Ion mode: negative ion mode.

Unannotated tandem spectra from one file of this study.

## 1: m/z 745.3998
101.0217:5 113.0305:6 122.0355:9 149.0259:11 150.0337:61 165.0578:56 180.0481:5 195.0657:17 255.0245:7 271.0308:6 300.0308:47 301.0457:17 302.0400:9 322.0885:8 323.0950:39 337.1051:5 338.1210:16 339.0875:100 354.1126:54 369.1372:24 470.1342:4 517.1959:7

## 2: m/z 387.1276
131.0380:35 132.0422:32 158.0239:25 160.0419:81 188.0380:18 198.0534:17 209.0831:22 210.0567:35 211.0656:30 218.0532:20 224.1009:100 237.0749:18 239.0502:52 239.0967:62 239.1622:23 241.0683:26 251.0818:95 253.0573:36 266.0815:18 267.0818:55 281.0559:61 295.0706:21

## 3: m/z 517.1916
113.0122:2 121.0228:2 151.0030:2 165.0236:3 180.0424:2 183.0255:2 199.0412:9 215.0332:4 227.0343:8 242.0221:4 243.0274:41 255.0261:23 257.0412:2 267.0710:3 269.0462:3 270.0283:4 271.0250:70 285.0421:9 286.0478:6 299.0203:100 301.0738:2 314.0454:13

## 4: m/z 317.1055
109.0327:18 110.0355:9 121.0269:16 123.0091:9 135.0468:39 137.0240:97 145.0293:10 159.0472:27 163.0460:41 165.0233:100 171.0422:10 175.0846:12 189.0554:18 199.0409:22 200.0511:11 216.0468:20 217.0491:11 225.0587:9 227.0287:12 241.0476:11 243.0714:38 271.0594:11

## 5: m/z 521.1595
109.0270:5 121.0294:22 135.0467:10 137.0239:10 149.0645:9 164.0105:5 165.0207:36 179.0298:5 180.0458:19 183.0305:4 195.0714:10 217.0495:4 225.0597:9 239.1236:5 241.0533:10 243.0411:5 245.0440:10 269.0458:35 270.0498:11 271.0275:10 286.0488:100 301.0728:29

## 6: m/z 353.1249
131.0316:26 144.0506:28 182.0331:41 195.0647:24 198.0350:24 209.0722:21 219.7850:23 222.0953:37 225.0826:27 226.0304:39 229.2528:21 240.0509:23 252.0706:21 252.7745:28 253.0693:100 254.0208:50 281.0512:37 282.0770:25 287.8925:34 296.0330:26 307.1232:24 330.8327:30

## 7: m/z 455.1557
101.0267:16 113.0286:7 117.0370:4 119.0484:63 125.0222:100 131.0458:5 135.0077:17 161.0168:6 200.1524:4 217.0685:5 222.0695:4 228.0429:6 231.1417:5 241.0236:7 269.1179:6 271.0768:3 296.0326:5 333.7860:4 355.0444:4 363.1031:4 363.8274:4 449.1142:3

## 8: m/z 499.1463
101.0318:13 113.0333:14 114.9820:4 119.0482:3 125.0254:100 130.0838:7 135.0494:4 151.0058:7 161.0336:11 188.0541:3 241.1047:4 243.2894:3 255.0249:15 268.2948:4 269.0606:5 269.1113:5 271.0265:8 283.0309:6 284.0379:8 297.0473:8 299.0581:4 427.0440:3

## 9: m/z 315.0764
101.0297:2 108.0244:59 109.0314:100 109.8575:3 112.0465:2 116.0518:2 122.0283:1 135.0088:16 135.0475:3 143.1309:3 152.0145:8 152.0547:3 152.9505:3 153.0137:19 157.0314:5 171.0182:2 188.9689:1 211.0514:2 211.7748:2 213.0560:1 226.0889:2 304.3209:1

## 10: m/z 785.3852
150.0407:1 151.0038:1 160.0177:1 165.0337:2 175.0405:3 227.0374:2 255.0330:9 271.0319:1 283.0262:13 284.0334:14 285.0413:100 299.0569:6 315.0554:2 327.0498:1 447.0953:9 622.1438:2

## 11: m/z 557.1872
101.0255:30 113.0287:15 116.9361:21 125.0296:81 134.0411:30 136.0160:62 137.0357:10 149.0578:11 151.0412:46 161.0465:24 165.0932:100 175.0096:10 178.0289:16 187.1162:10 190.0282:19 193.0478:23 249.1189:14 255.0287:16 269.1174:26 279.0641:10 309.1299:68 327.1459:35

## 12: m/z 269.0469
107.0143:8 117.0364:7 129.0349:5 131.0507:6 132.0257:49 133.0284:100 135.0451:7 143.0587:3 154.0438:7 155.0498:7 157.0302:14 158.0364:3 159.0498:22 167.0548:7 180.0539:13 183.0516:10 195.0527:13 211.0456:7 223.0391:5 224.0416:7 263.2112:3 269.0467:7

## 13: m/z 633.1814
117.0429:4 119.0514:100 132.0202:4 133.0270:2 134.0381:51 145.0302:5 149.0627:7 160.0181:18 161.0594:2 163.0418:69 175.0399:17 177.0521:2 178.0265:12 193.0511:38 205.0514:1 255.0295:2 283.0289:6 298.0436:5 299.0741:1 300.0325:5 457.1327:10

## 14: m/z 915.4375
151.0047:4 175.0052:1 178.9986:1 191.0350:2 205.0485:1 271.0255:6 283.0260:1 284.0358:4 299.0203:100 314.0526:2 315.0517:11 323.0181:1 333.0973:1 353.0963:2 445.0891:1 505.0963:10 519.1125:2 668.1387:20

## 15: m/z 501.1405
117.0350:3 119.0511:46 132.0222:11 134.0378:18 145.0299:9 149.0621:3 151.0195:2 160.0173:28 163.0419:14 175.0418:14 178.0305:5 183.0457:2 193.0513:5 211.0393:4 227.0350:12 243.0276:2 255.0314:62 271.0257:7 283.0211:100 284.0422:2 298.0491:13 299.9916:2

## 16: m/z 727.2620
113.0277:13 119.0525:11 133.0275:4 134.0394:20 149.0660:15 161.0614:5 163.0413:8 165.0579:37 175.0388:8 178.0274:14 183.1411:100 193.0527:40 207.0695:5 227.1281:12 249.0617:22 267.0751:38 299.0723:9 314.0349:9 329.1358:5 361.2913:4 415.2002:4 551.2348:6

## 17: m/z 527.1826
119.0578:5 132.0252:25 133.0326:17 134.0372:100 136.9852:7 137.1068:6 148.9951:30 149.0633:32 152.9860:11 160.0184:53 164.9749:28 175.0421:44 178.0295:32 183.1414:37 193.0530:47 206.9954:7 224.9283:9 225.0056:21 266.9592:7 283.0314:6 299.0345:15 527.1749:8

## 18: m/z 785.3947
134.0375:2 149.0271:3 150.0341:7 151.0064:2 165.0592:6 193.0515:3 195.0658:2 227.0349:6 243.0313:5 255.0320:25 271.0259:12 283.0257:2 284.0332:100 285.0418:6 298.0461:4 299.0246:51 313.0653:2 314.0428:73 339.0856:2 354.1131:2 357.1541:2 359.1509:2

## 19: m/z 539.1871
111.0139:47 116.9379:21 119.0486:19 121.0295:58 122.0675:20 127.0389:25 131.0458:25 132.0522:20 135.0142:22 139.0020:47 147.0509:60 149.0263:100 152.0773:61 153.0167:40 159.0506:20 179.0470:20 180.0710:51 255.1167:19 299.0212:33 300.0412:19 329.2145:20 362.1521:21

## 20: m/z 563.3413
108.0239:45 121.0296:10 125.0251:15 137.0305:10 148.0206:10 152.0145:100 160.0480:30 173.0609:21 175.0822:20 180.0535:15 189.0544:69 190.0685:16 207.1448:24 266.1038:11 270.0634:12 281.0843:10 287.0547:23 296.1064:25 299.0133:42 311.1281:18 317.1143:10 341.1338:16

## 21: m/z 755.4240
134.0369:1 227.0336:5 255.0305:22 284.0328:100 298.0507:1 299.0205:4 314.0436:6 579.1346:1

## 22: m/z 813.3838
134.0370:1 151.0055:2 179.0025:1 243.0344:1 255.0304:8 271.0264:13 284.0365:2 299.0235:1 300.0280:100 637.1429:3

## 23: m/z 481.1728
113.0302:6 115.0242:13 116.0728:6 117.0377:6 123.0489:8 131.0406:26 133.0174:8 143.0554:42 149.0478:100 151.0488:10 152.0487:13 157.0351:24 187.0446:14 213.0602:6 225.0587:6 237.0778:7 238.0872:6 244.0527:7 245.0483:27 259.0582:8 277.0742:8 349.1313:71

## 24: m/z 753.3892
119.0666:2 145.0302:4 163.0416:3 165.0560:1 193.0515:1 255.0307:4 271.0295:11 284.0339:9 299.0196:100 314.0462:28 315.0242:9 369.0593:1 591.1288:2 609.1441:5

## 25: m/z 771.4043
151.0024:2 171.1078:1 178.9968:1 211.1346:1 229.1439:1 243.0290:2 255.0298:8 271.0253:18 299.0217:1 300.0276:100 327.2213:10 595.1311:2

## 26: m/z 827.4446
134.0387:4 150.0415:4 160.0177:2 165.0526:3 175.0404:3 193.0505:7 243.0319:6 255.0337:3 257.0487:2 271.0255:11 284.0325:1 285.0427:8 299.0204:66 313.0370:3 314.0434:100 328.0605:2 329.1389:2 354.0999:1 417.1082:1 535.2040:2 633.1818:2 651.1856:1

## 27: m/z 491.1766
101.0360:12 109.0363:5 113.0285:8 117.0351:8 118.0410:6 121.0327:9 125.0232:100 135.0467:39 141.0313:7 145.0258:8 147.0477:13 163.0385:9 165.1369:5 183.1424:23 185.0236:10 215.0721:5 223.0791:5 225.0463:6 241.0539:8 255.0264:10 267.0719:17 285.0746:29

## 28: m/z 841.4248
151.0044:2 175.0404:1 193.0578:1 227.0342:4 243.0407:2 255.0314:18 271.0292:3 283.0267:2 284.0334:100 298.0445:2 299.0207:15 314.0449:33 603.1556:2 621.1449:3 633.1452:1 651.1520:1 661.3302:1 841.4134:1

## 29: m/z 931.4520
134.0432:2 160.0093:3 165.0206:1 175.0436:2 176.9447:3 193.0518:6 255.0279:2 271.0642:2 283.0244:22 297.0388:1 298.0498:100 313.0775:3 323.0619:1 341.0646:1 353.0750:1 371.0721:1 443.1234:1 455.1180:1 461.1119:3 469.0134:1 575.1476:15 593.1556:14

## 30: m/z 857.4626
151.0036:2 179.0018:1 243.0284:1 255.0323:6 271.0265:13 299.0269:2 300.0282:100 637.1436:4 811.4767:2
